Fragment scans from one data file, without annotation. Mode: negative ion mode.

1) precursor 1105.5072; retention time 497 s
78.9590: 2
96.9699: 1
152.9962: 2
163.1788: 1
207.1603: 1
223.0016: 5
241.0121: 14
259.0214: 2
283.2644: 18
297.0369: 2
305.2490: 22
419.2580: 8
581.3119: 5
887.5693: 100

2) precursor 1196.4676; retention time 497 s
96.9702: 26
153.0340: 20
198.9184: 30
216.9282: 100
317.2472: 16
361.9117: 17
483.3393: 17
856.1616: 20

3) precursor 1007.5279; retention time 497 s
78.9586: 4
96.9696: 2
97.9931: 2
113.0285: 2
152.9964: 12
153.0069: 2
223.0014: 7
241.0120: 30
283.2649: 35
297.0384: 3
305.2491: 48
315.0483: 2
315.8070: 2
320.1711: 2
419.2561: 14
581.3118: 8
716.8066: 2
887.5705: 100
888.5674: 3

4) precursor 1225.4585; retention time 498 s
130.9778: 3
136.9773: 3
206.0311: 3
222.8764: 3
241.0118: 7
250.8277: 3
283.2643: 15
305.2515: 23
389.2621: 3
419.2610: 5
519.2570: 4
585.6180: 4
887.5687: 100

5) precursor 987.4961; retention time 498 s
78.9588: 10
96.9599: 22
98.9564: 7
116.9285: 7
152.9958: 12
179.8922: 23
223.0017: 7
235.9163: 6
241.0120: 33
283.2645: 38
284.2689: 22
305.2495: 47
306.2529: 27
389.1812: 5
419.2589: 9
628.2048: 7
649.3704: 6
808.4372: 7
812.3781: 7
888.5704: 9
889.5768: 100
969.4880: 10
987.4906: 26

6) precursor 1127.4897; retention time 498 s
241.0116: 13
259.2010: 6
283.2649: 31
286.0947: 7
305.2488: 26
402.7227: 8
419.2578: 8
591.0014: 8
887.5709: 100

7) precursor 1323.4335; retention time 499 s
147.0378: 7
241.0125: 11
305.2473: 8
419.2550: 10
650.1210: 8
887.5723: 100
1060.7579: 11

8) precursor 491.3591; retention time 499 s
152.8666: 14
375.1105: 13
405.0222: 15
473.1885: 100

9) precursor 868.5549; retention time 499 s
78.9587: 26
87.0291: 5
96.9696: 100
160.1275: 6
205.9555: 6
245.2945: 6
326.9627: 7
748.6341: 7
861.8945: 7

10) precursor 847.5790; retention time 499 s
103.8835: 42
279.2336: 48
348.0965: 44
537.6672: 46
847.5736: 100

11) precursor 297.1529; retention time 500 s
78.9585: 2
153.8788: 2
165.9351: 3
167.9674: 2
176.9362: 11
297.1534: 100

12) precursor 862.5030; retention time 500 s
90.1050: 12
257.2261: 18
281.2497: 11
283.2632: 85
301.2178: 100
531.8963: 11
764.5267: 45

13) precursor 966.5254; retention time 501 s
78.9586: 25
96.9697: 100
100.9320: 11
102.8532: 10
194.9469: 12
360.9159: 12
425.7874: 12
515.2163: 11
751.9695: 12

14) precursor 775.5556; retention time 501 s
167.1733: 7
179.8737: 10
230.8382: 7
246.0556: 8
252.1798: 8
264.0467: 9
281.2488: 100
283.2655: 67
684.7012: 10
715.5740: 10
721.7776: 10
775.5454: 15

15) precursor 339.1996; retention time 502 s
78.0843: 3
94.9395: 2
197.8404: 2
271.7896: 3
339.1997: 100

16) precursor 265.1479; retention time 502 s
58.0716: 1
96.9600: 29
234.8297: 1
241.7909: 1
265.1481: 100

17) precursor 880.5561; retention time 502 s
67.0113: 5
77.9810: 6
78.9588: 43
96.9697: 100
408.7939: 6
457.6947: 8
551.9634: 7
855.3665: 8

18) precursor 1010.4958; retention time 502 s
78.9585: 20
96.9697: 100
134.9528: 8
176.9357: 14
194.9469: 19
212.9509: 7
287.9954: 8
680.4384: 9

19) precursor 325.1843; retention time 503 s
51.9944: 1
53.9285: 1
82.8826: 1
83.0041: 1
92.9851: 1
183.0121: 1
309.7544: 1
325.1847: 100

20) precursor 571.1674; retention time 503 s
279.3089: 3
436.7936: 4
473.1901: 100
474.1876: 5

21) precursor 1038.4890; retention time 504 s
75.0160: 10
78.9587: 27
96.9696: 100
113.0171: 10
194.9461: 14
336.4001: 12
531.0106: 13
659.4848: 14
698.5881: 14
842.5217: 14

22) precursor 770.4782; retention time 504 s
78.9586: 9
152.9957: 2
209.8224: 2
220.0569: 2
227.2019: 25
253.2177: 100
254.2202: 3
267.2694: 3
281.2496: 11
399.8699: 2
403.2601: 10
425.8265: 2
436.2841: 3
464.1163: 2
672.5004: 30

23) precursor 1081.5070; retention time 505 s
222.7475: 3
241.0119: 16
281.2483: 12
283.2645: 25
335.7047: 3
419.2547: 5
473.5514: 3
581.3159: 10
662.2881: 3
799.6170: 3
863.5692: 100
863.7345: 4

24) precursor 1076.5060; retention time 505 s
78.9589: 22
81.0380: 9
82.0725: 9
96.9695: 100
194.9467: 11
350.8389: 11
571.3765: 10
759.5292: 12

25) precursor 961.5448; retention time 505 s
78.9586: 5
81.0286: 3
96.9601: 31
152.9957: 6
186.0013: 3
197.8969: 3
223.0010: 6
241.0123: 27
249.0351: 3
259.0222: 3
262.2764: 3
280.0518: 3
281.2491: 29
283.2647: 33
297.0409: 3
419.2578: 6
581.3129: 4
863.5695: 100

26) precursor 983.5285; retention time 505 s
109.9128: 4
117.0970: 4
139.1656: 4
152.9966: 10
241.0119: 26
281.2490: 30
283.2645: 28
419.2556: 7
581.3093: 6
863.5701: 100

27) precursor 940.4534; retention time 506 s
75.0348: 4
78.9588: 6
96.9695: 44
109.1303: 4
176.9373: 4
198.9178: 7
216.9286: 4
248.9456: 4
259.2435: 5
303.2333: 100
306.3754: 4
371.9884: 4
374.7309: 4
399.9820: 4
418.2724: 5
436.2837: 6
442.3681: 5
604.5264: 4
722.5184: 49
842.4746: 28
911.8660: 5

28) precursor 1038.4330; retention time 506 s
78.9588: 17
96.9696: 72
172.7995: 12
198.9189: 24
212.7620: 12
216.9290: 68
227.0469: 11
227.0695: 12
227.1987: 12
303.2330: 100
326.6640: 11
580.1337: 12
591.3433: 16
722.5150: 81
842.4766: 56

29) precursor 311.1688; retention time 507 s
54.9736: 1
183.0130: 1
188.0927: 1
231.2390: 1
245.0815: 1
311.1691: 100

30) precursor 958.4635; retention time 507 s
96.9696: 28
279.2322: 100
281.2488: 38
305.2470: 28
446.3895: 18
469.9434: 19
730.5468: 23
740.5262: 93
860.4938: 42

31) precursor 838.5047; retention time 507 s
78.9586: 20
96.9697: 13
131.8658: 2
140.0115: 3
152.9961: 36
235.1811: 2
241.0119: 10
253.2180: 12
255.2337: 16
256.2367: 4
279.2331: 100
281.2486: 49
283.2344: 4
283.2644: 69
284.2675: 3
303.2328: 31
305.2494: 30
307.2646: 4
331.2638: 14
333.2809: 4
419.2577: 23
428.1374: 2
437.2677: 11
492.3438: 3
663.8104: 2
740.5247: 31
751.5320: 18
778.5782: 9

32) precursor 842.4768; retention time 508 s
78.9591: 9
96.9695: 52
252.7146: 7
259.2432: 9
279.2342: 10
293.2492: 13
303.2332: 100
356.3536: 7
436.2795: 9
498.2533: 8
543.6189: 9
588.5219: 8
612.2089: 8
615.6942: 9
722.5151: 12
774.8983: 8

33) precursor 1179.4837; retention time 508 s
101.8550: 6
110.8773: 6
184.1787: 6
206.1664: 7
276.8534: 7
374.8142: 7
438.1566: 8
653.9558: 9
698.1370: 7
863.5709: 100

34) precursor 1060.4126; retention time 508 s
94.9616: 21
96.9699: 37
98.0992: 22
107.9983: 23
122.8751: 21
140.9431: 24
198.9169: 41
271.7472: 24
303.2332: 47
305.7696: 22
453.9732: 27
597.7875: 27
654.8366: 24
864.5683: 100

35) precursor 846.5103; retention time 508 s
96.9692: 4
124.0916: 3
233.7343: 3
239.0321: 3
259.2428: 5
285.2592: 5
303.2329: 42
305.2524: 5
329.2487: 100
344.0238: 3
436.2837: 13
458.3168: 3
462.2996: 5
748.5319: 48

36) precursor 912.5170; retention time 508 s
78.9588: 20
96.9697: 100
127.0085: 2
144.8723: 2
176.9360: 20
194.9464: 15
253.2193: 2
277.8412: 2
618.8763: 2
863.9279: 2
893.3979: 3

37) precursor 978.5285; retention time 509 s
78.9587: 27
96.9696: 100
109.9726: 2
176.9359: 17
194.9469: 13
205.8187: 2
205.9000: 2
216.8851: 2
429.6778: 2
487.5882: 2

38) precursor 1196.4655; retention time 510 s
96.9697: 23
134.8312: 6
198.9185: 61
216.9281: 100
314.9064: 6
768.0833: 6
1147.8596: 7

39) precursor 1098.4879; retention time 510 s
78.9589: 26
81.0029: 5
96.9697: 50
198.9179: 76
216.9286: 100
232.7696: 7
405.3786: 6
771.7454: 8

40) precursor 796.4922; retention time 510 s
203.9206: 3
220.7553: 3
253.1922: 5
253.2177: 100
281.2481: 5
307.0561: 3
307.3130: 3
450.3494: 3
462.3023: 5
570.6252: 3
607.5642: 3
698.5142: 21

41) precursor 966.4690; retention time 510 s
78.9584: 16
87.8911: 10
96.9696: 51
106.8464: 10
155.1766: 11
198.9175: 17
303.2348: 81
328.1094: 11
329.2487: 64
346.0703: 14
431.2197: 11
748.5261: 100
868.4808: 21

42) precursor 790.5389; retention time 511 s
56.9778: 9
69.9117: 9
128.8611: 12
253.2168: 100
254.2213: 80
267.2327: 16
279.2323: 19
280.2368: 19
281.2474: 25
314.2093: 12
329.2497: 54
429.1483: 12
730.5626: 40
760.6035: 16

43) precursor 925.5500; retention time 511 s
67.0379: 2
78.9587: 16
96.9697: 100
168.0434: 3
176.9365: 6
194.9474: 3
215.7902: 3
399.8836: 3
715.5775: 12
827.5755: 5

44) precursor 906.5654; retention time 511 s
78.9588: 35
92.1103: 2
96.9696: 100
105.1296: 2
149.0851: 3
150.9132: 2
218.8603: 3
299.1991: 3
364.9867: 3
400.0151: 4

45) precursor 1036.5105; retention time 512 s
78.9588: 37
96.9695: 100
176.9362: 16
194.9462: 29
246.3010: 7
317.0811: 7
453.4570: 7
468.2466: 9
537.6759: 7
963.1572: 10

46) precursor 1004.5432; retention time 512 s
76.0003: 4
78.9587: 33
96.9697: 100
176.9361: 11
194.9473: 7
218.9687: 5
569.7203: 5
736.1017: 5
832.8098: 5

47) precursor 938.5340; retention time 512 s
74.8733: 3
78.9587: 20
91.1236: 4
96.9697: 100
176.9363: 24
194.9472: 17
228.1879: 4
363.6741: 4
472.1261: 4

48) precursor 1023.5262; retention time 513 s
78.9588: 27
80.9420: 4
96.9696: 100
175.8373: 5
176.9362: 7
184.1635: 5
215.9700: 5
324.3099: 5
344.8235: 5
359.0567: 5
715.5761: 8
827.5741: 49

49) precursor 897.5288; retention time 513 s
74.0500: 2
78.9585: 3
96.9601: 6
152.9963: 4
255.3102: 3
283.2649: 32
291.1758: 3
305.2142: 4
305.2492: 100
511.3065: 4
640.7362: 4
799.5544: 56
849.1176: 3

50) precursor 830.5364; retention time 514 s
78.9588: 31
96.9697: 100
255.2338: 7
256.2372: 2
305.2490: 5
306.2508: 2
307.2532: 1

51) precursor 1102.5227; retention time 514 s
78.9587: 30
85.8855: 4
96.9696: 100
97.1275: 3
163.0538: 3
176.9360: 25
194.9463: 19
381.6944: 3
481.9623: 3
637.4080: 4
906.5738: 7

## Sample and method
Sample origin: Homo sapiens
Acquired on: Thermo Q Exactive Orbitrap
Preparation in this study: Single-phase butanol-methanol (1:1) extraction from cell plates with Splash Lipidomix internal standard; CSH C18 reversed-phase UPLC, Q Exactive Orbitrap, positive and negative ESI.
Method: negative polarity, reversed-phase C18
Material: LNCaP AI cells
Strain: LNCaP AI
Extract: butanol-methanol (1:1)
Sample: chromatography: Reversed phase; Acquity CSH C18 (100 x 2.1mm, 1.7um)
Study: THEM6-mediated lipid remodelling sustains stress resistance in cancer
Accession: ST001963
